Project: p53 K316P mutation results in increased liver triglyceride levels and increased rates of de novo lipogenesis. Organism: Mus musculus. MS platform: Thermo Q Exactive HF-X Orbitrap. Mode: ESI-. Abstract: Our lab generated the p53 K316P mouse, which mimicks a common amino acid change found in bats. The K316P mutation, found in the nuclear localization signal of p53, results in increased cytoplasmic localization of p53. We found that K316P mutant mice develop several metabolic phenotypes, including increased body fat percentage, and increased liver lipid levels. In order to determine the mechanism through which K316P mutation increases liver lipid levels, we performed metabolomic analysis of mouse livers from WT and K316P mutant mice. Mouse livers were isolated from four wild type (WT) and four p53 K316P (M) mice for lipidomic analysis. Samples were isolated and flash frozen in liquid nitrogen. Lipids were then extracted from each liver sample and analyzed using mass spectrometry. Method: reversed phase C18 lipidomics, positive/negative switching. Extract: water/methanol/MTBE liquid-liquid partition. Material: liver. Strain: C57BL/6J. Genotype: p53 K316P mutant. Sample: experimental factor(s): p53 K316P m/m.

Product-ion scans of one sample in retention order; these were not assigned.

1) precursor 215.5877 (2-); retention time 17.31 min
Ion m/z: 61.0056; 84.6082; 100.1187; 125.8721; 128.9946; 166.9919; 194.9867; 195.0052
I: 65; 25; 23; 66; 27; 66; 100; 36

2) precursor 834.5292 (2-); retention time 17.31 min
Ion m/z: 61.0040; 61.2945; 119.1607; 131.4853; 131.9848; 283.2637; 666.4797
I: 100; 44; 43; 51; 42; 76; 49

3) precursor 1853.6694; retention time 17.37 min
Ion m/z: 133.7729; 158.3195; 209.6820; 217.9548; 251.2206; 412.0587; 458.8580; 495.4565; 539.4443; 584.6561; 701.5760; 1847.6108
I: 28; 31; 27; 77; 27; 26; 28; 32; 100; 30; 30; 41

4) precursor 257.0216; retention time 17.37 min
Ion m/z: 61.0139; 88.0230; 167.8725; 207.8629; 213.0138; 216.9894; 228.9888; 236.9958
I: 16; 7; 7; 8; 100; 28; 12; 12

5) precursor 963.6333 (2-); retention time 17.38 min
Ion m/z: 169.5938; 210.0166; 225.1856; 227.2015; 275.8078; 511.7565; 849.0179; 1611.5457
I: 17; 81; 24; 100; 17; 17; 24; 22

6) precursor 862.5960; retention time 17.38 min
Ion m/z: 61.0031; 213.0130; 249.0305; 283.9335; 445.7373; 756.4871; 815.0460
I: 100; 72; 44; 47; 43; 59; 38

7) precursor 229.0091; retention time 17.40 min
Ion m/z: 229.0091
I: 100

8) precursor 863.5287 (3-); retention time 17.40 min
Ion m/z: 215.6685; 215.6938; 435.0264
I: 100; 41; 38

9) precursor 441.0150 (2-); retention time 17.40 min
Ion m/z: 61.0125; 96.9591; 125.4608; 308.3848; 341.3813; 420.9914; 441.0164
I: 14; 12; 6; 6; 5; 8; 100

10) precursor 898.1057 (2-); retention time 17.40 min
Ion m/z: 135.1208; 184.0929; 199.1705; 227.2020; 302.1913; 619.9432; 679.4061; 766.8202; 771.4260; 784.0039; 844.0336
I: 18; 20; 23; 100; 29; 19; 21; 20; 19; 19; 18

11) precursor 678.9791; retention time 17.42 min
Ion m/z: 65.9693; 71.0402; 166.9920; 314.9861; 369.7810; 438.0586; 678.9821
I: 4; 4; 100; 18; 5; 4; 15

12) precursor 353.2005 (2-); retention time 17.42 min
Ion m/z: 61.0085; 96.9591; 108.6860; 122.9746; 191.4091; 225.4911; 266.9870; 276.8400; 302.1901; 353.2012
I: 7; 38; 3; 4; 3; 3; 6; 3; 9; 100

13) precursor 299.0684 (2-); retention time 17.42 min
Ion m/z: 55.3001; 60.7110; 68.5987; 86.8589; 104.5872; 108.9900; 131.7778; 135.5938; 140.6363; 163.0288; 213.0152; 217.3352; 232.9822; 238.9934; 257.0219; 259.0007; 278.9844; 299.0693; 324.5729
I: 5; 5; 4; 5; 5; 6; 5; 5; 5; 5; 9; 16; 5; 7; 100; 6; 47; 45; 5

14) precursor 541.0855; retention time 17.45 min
Ion m/z: 54.0492; 195.0234; 213.0140; 250.1501; 257.0047; 277.9804; 497.0952
I: 3; 13; 89; 3; 5; 3; 100

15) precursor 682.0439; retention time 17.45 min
Ion m/z: 52.9993; 59.0389; 61.0006; 61.0036; 129.0126; 137.9873; 143.0108; 143.8556; 170.0329; 195.0075; 213.0140; 453.0309; 519.8002; 682.0357
I: 26; 27; 30; 60; 23; 34; 33; 24; 30; 27; 38; 100; 30; 39

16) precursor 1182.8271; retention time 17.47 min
Ion m/z: 155.0817; 242.1897; 255.7328; 532.4382
I: 80; 76; 84; 100

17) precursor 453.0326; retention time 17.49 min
Ion m/z: 112.9846; 143.0103; 196.2324; 204.0271; 213.0139; 302.1892; 453.0338
I: 26; 29; 6; 7; 54; 8; 100

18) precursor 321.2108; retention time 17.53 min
Ion m/z: 96.9592; 216.8956; 254.9863; 280.9859; 300.9920; 321.2109
I: 40; 12; 9; 5; 11; 100

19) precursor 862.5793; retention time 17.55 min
Ion m/z: 61.0049; 89.9972; 213.0125; 231.9469
I: 100; 78; 87; 86

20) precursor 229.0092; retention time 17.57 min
Ion m/z: 229.0091
I: 100

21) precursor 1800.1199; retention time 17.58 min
Ion m/z: 136.2598; 219.4460; 302.1926; 405.2228; 535.1507; 710.6461; 1173.8212; 1697.0651
I: 51; 49; 100; 43; 44; 55; 46; 47

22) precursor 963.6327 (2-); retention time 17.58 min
Ion m/z: 210.0180; 227.2008; 244.9911; 302.1834; 320.1537; 361.9939; 530.1198; 542.6390; 624.4406; 713.1219; 849.0255; 849.5349
I: 76; 100; 19; 39; 19; 18; 23; 22; 18; 30; 33; 33

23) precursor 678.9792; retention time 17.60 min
Ion m/z: 53.0433; 59.0774; 166.9918; 188.1218; 288.2257; 304.0636; 314.9870; 678.9780
I: 4; 4; 100; 4; 4; 3; 16; 10

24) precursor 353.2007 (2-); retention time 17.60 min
Ion m/z: 53.0798; 60.8314; 96.9589; 126.6230; 215.6627; 215.6877; 225.0677; 266.9861; 332.9913; 353.2004
I: 4; 8; 32; 4; 8; 19; 4; 7; 4; 100

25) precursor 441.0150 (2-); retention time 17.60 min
Ion m/z: 60.6562; 65.9690; 77.2231; 84.8468; 94.1015; 96.9590; 97.3150; 118.1507; 148.4851; 217.6553; 218.8302; 218.8510; 312.9112; 386.6917; 441.0159
I: 13; 6; 6; 6; 6; 11; 6; 6; 5; 6; 9; 9; 6; 6; 100

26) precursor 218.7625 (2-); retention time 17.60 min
Ion m/z: 61.0046; 65.4669; 128.7868; 132.9899; 137.2548; 141.2585; 142.9927; 170.9872; 178.9926; 190.9904; 198.9815; 198.9988
I: 39; 20; 25; 32; 20; 21; 18; 49; 50; 26; 100; 53

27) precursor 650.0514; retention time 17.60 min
Ion m/z: 53.4776; 58.8293; 61.0022; 80.3668; 90.7541; 116.7993; 167.5043; 272.9435; 392.6128; 650.0474
I: 33; 36; 68; 31; 30; 32; 35; 31; 33; 100

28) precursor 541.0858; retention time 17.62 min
Ion m/z: 195.0234; 213.0141; 257.0051; 263.9392; 280.9759; 497.0957
I: 10; 75; 5; 4; 4; 100

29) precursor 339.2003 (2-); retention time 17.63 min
Ion m/z: 60.6538; 61.7630; 73.2710; 88.9734; 96.6164; 133.7794; 183.0117; 218.9364; 290.9836; 298.9913; 318.9806; 339.1999
I: 3; 2; 2; 2; 2; 2; 12; 5; 3; 3; 5; 100

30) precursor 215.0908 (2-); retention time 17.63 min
Ion m/z: 53.9656; 57.0753; 60.8831; 60.9275; 76.8634; 125.8717; 128.9945; 166.9919; 194.9873; 195.0062; 223.1015
I: 23; 22; 45; 27; 26; 35; 39; 65; 100; 33; 22
